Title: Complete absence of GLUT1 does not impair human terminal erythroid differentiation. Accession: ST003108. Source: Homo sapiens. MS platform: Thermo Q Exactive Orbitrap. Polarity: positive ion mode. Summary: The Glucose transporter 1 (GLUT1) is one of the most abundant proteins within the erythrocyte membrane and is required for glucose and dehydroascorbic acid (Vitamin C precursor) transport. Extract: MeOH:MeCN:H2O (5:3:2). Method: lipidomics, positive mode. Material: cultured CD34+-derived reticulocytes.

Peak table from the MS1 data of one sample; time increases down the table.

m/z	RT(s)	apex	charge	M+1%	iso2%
259.097	6	1.2e4	-	-	-
140.107	8	8.9e3	-	-	-
204.090	10	8.5e3	-	-	-
146.019	18	2.0e5	-	-	-
364.860	20	2.0e5	-	-	-
309.119	20	2.0e5	-	-	-
664.116	20	1.9e5	-	-	-
309.146	20	1.7e5	-	-	-
344.982	20	1.4e5	-	-	-
315.133	20	1.4e5	-	-	-
212.043	22	1.6e5	-	-	-
169.095	22	1.3e5	-	-	-
148.060	22	1.1e5	-	-	-
489.115	22	1.1e5	-	-	-
352.223	22	1.0e5	-	-	-
247.004	22	1.0e5	-	-	-
545.959	23	1.8e5	-	-	-
355.149	23	1.8e5	-	-	-
378.959	23	1.7e5	-	-	-
387.097	23	1.3e5	-	-	-
255.113	23	1.3e5	-	-	-
304.066	23	1.2e5	-	-	-
206.152	23	1.0e5	-	-	-
457.199	23	9.6e4	-	-	-
507.340	23	9.5e4	-	-	-
152.068	23	9.2e4	-	-	-
299.157	23	7.4e4	-	-	-
159.042	23	7.2e4	-	-	-
166.086	24	2.0e5	-	-	-
130.086	24	1.6e5	-	-	-
505.199	24	7.1e4	-	-	-
175.119	24	4.2e4	-	-	-
437.131	25	2.0e5	-	-	-
333.146	25	1.4e5	-	-	-
317.172	25	1.4e5	-	-	-
187.000	25	7.1e4	-	-	-
341.003	25	7.0e4	-	-	-
357.122	25	6.9e4	-	-	-
243.026	25	6.3e4	-	-	-
219.102	25	5.6e4	-	-	-
499.246	25	4.8e4	-	-	-
353.092	27	2.0e5	-	-	-
287.063	27	1.9e5	-	-	-
394.235	27	1.9e5	-	-	-
271.089	27	1.7e5	-	-	-
516.209	27	1.2e5	-	-	-
252.163	27	1.0e5	-	-	-
168.990	27	9.0e4	-	-	-
229.047	27	7.2e4	-	-	-
170.094	27	7.0e4	-	-	-
235.133	27	6.3e4	-	-	-
563.922	27	5.7e4	-	-	-
171.138	27	5.5e4	-	-	-
269.128	28	1.2e5	-	-	-
163.112	28	1.0e5	-	-	-
154.120	28	1.0e5	-	-	-
396.251	28	9.5e4	-	-	-
209.102	28	6.8e4	-	-	-
329.150	28	5.1e4	-	-	-
136.062	28	3.4e4	-	-	-
331.131	29	1.2e5	-	-	-
443.233	29	1.1e5	-	-	-
140.068	29	7.4e4	-	-	-
467.204	29	6.2e4	-	-	-
267.195	29	4.5e4	-	-	-
649.124	29	2.8e4	-	-	-
262.982	31	7.3e4	-	-	-
362.957	31	4.2e4	-	-	-
325.200	31	2.8e4	-	-	-
362.759	31	2.1e4	-	-	-
239.126	32	1.3e5	-	-	-
140.105	32	1.2e5	-	-	-
296.928	32	5.3e4	-	-	-
363.955	32	3.5e4	-	-	-
158.154	32	3.0e4	-	-	-
419.267	33	2.0e5	-	-	-
381.311	33	1.1e5	-	-	-
403.293	33	7.5e4	-	-	-
234.052	33	6.5e4	-	-	-
382.295	33	5.2e4	-	-	-
179.035	33	3.3e4	-	-	-
439.364	35	1.8e5	1	27	-
278.188	35	1.6e5	-	-	-
179.107	35	1.4e5	-	-	-
430.244	35	1.2e5	-	-	-
146.165	35	1.0e5	-	-	-
329.007	35	8.4e4	-	-	-
279.193	35	5.8e4	-	-	-
233.149	35	4.9e4	-	-	-
280.955	35	4.0e4	-	-	-
277.216	35	3.8e4	-	-	-
335.220	35	3.7e4	-	-	-
351.193	35	2.7e4	-	-	-
295.227	36	6.2e4	-	-	-
281.175	36	6.1e4	-	-	-
341.174	36	3.5e4	-	-	-
318.279	36	3.4e4	-	-	-
512.406	37	1.2e5	-	-	-
453.084	37	7.7e4	-	-	-
155.107	37	3.8e4	-	-	-
487.165	38	1.9e5	-	-	-
298.187	38	1.6e5	-	-	-
519.114	38	1.4e5	-	-	-
424.282	38	1.0e5	-	-	-
399.144	38	1.0e5	-	-	-
377.199	38	8.3e4	-	-	-
361.115	38	7.6e4	-	-	-
585.142	38	5.6e4	-	-	-
146.081	38	4.3e4	-	-	-
429.040	38	3.4e4	-	-	-
219.138	38	2.9e4	-	-	-
263.146	38	2.3e4	-	-	-
213.185	38	2.1e4	-	-	-
451.221	40	1.2e5	-	-	-
452.219	40	1.1e5	-	-	-
453.380	41	1.2e5	-	-	-
510.272	41	8.0e4	-	-	-
249.185	41	5.2e4	-	-	-
509.274	41	5.1e4	-	-	-
428.319	41	4.2e4	-	-	-
395.327	41	3.8e4	-	-	-
389.276	41	3.3e4	-	-	-
233.190	41	3.1e4	-	-	-
156.102	41	2.0e4	-	-	-
536.335	42	2.5e4	-	-	-
270.002	42	2.4e4	-	-	-
245.141	42	2.2e4	-	-	-
211.169	44	1.4e5	-	-	-
297.159	44	1.2e5	-	-	-
128.107	44	4.6e4	-	-	-
144.927	44	3.2e4	-	-	-
986.234	44	2.7e4	-	-	-
376.932	44	2.3e4	-	-	-
197.129	44	1.8e4	-	-	-
304.966	44	1.7e4	-	-	-
395.243	45	1.2e5	-	-	-
193.122	45	4.8e4	-	-	-
156.079	45	3.4e4	-	-	-
555.176	45	2.7e4	-	-	-
144.102	45	2.7e4	-	-	-
150.128	45	2.5e4	-	-	-
413.266	45	2.2e4	-	-	-
312.902	45	2.2e4	-	-	-
199.133	45	2.1e4	-	-	-
299.061	45	2.0e4	-	-	-
206.028	45	2.0e4	-	-	-
230.175	45	1.8e4	-	-	-
132.102	45	1.7e4	-	-	-
289.141	45	1.7e4	-	-	-
169.122	45	1.6e4	-	-	-
225.072	45	1.6e4	-	-	-
357.278	46	1.9e5	-	-	-
315.196	46	1.5e5	-	-	-
140.002	46	1.5e5	-	-	-
163.111	46	1.5e5	-	-	-
219.174	46	9.6e4	-	-	-
222.055	46	6.1e4	-	-	-
433.199	46	3.8e4	-	-	-
173.128	46	3.3e4	-	-	-
984.233	46	3.1e4	-	-	-
630.193	46	2.7e4	-	-	-
182.032	46	2.6e4	-	-	-
145.134	46	2.1e4	-	-	-
204.086	46	1.9e4	-	-	-
178.123	46	1.6e4	-	-	-
240.232	47	1.3e5	-	-	-
142.035	47	5.1e4	-	-	-
278.956	47	2.5e4	-	-	-
906.258	47	2.3e4	-	-	-
227.106	49	3.3e4	-	-	-
189.179	49	3.2e4	-	-	-
1176.209	49	2.4e4	-	-	-
183.062	50	3.5e4	-	-	-
225.108	53	2.0e5	1	10	-
447.298	53	5.9e4	-	-	-
508.385	53	5.4e4	-	-	-
206.077	53	2.8e4	-	-	-
409.343	54	2.0e5	1	27	-
464.358	54	1.7e5	1	28	-
234.052	54	8.9e4	-	-	-
271.227	54	7.6e4	-	-	-
161.066	54	4.1e4	-	-	-
285.290	54	3.8e4	-	-	-
293.209	54	3.3e4	-	-	-
184.046	54	2.2e4	-	-	-
1056.288	54	2.1e4	-	-	-
139.915	54	1.8e4	-	-	-
463.131	54	1.7e4	-	-	-
167.118	54	1.4e4	-	-	-
441.261	55	2.0e5	1	20	-
318.300	55	1.1e5	-	-	-
425.287	55	6.5e4	-	-	-
485.288	55	5.9e4	-	-	-
233.054	55	4.2e4	-	-	-
376.225	55	3.0e4	-	-	-
199.039	55	2.9e4	-	-	-
1178.209	55	2.9e4	-	-	-
376.306	57	2.0e5	-	-	-
397.235	57	1.8e5	1	20	-
257.234	57	1.4e5	-	-	-
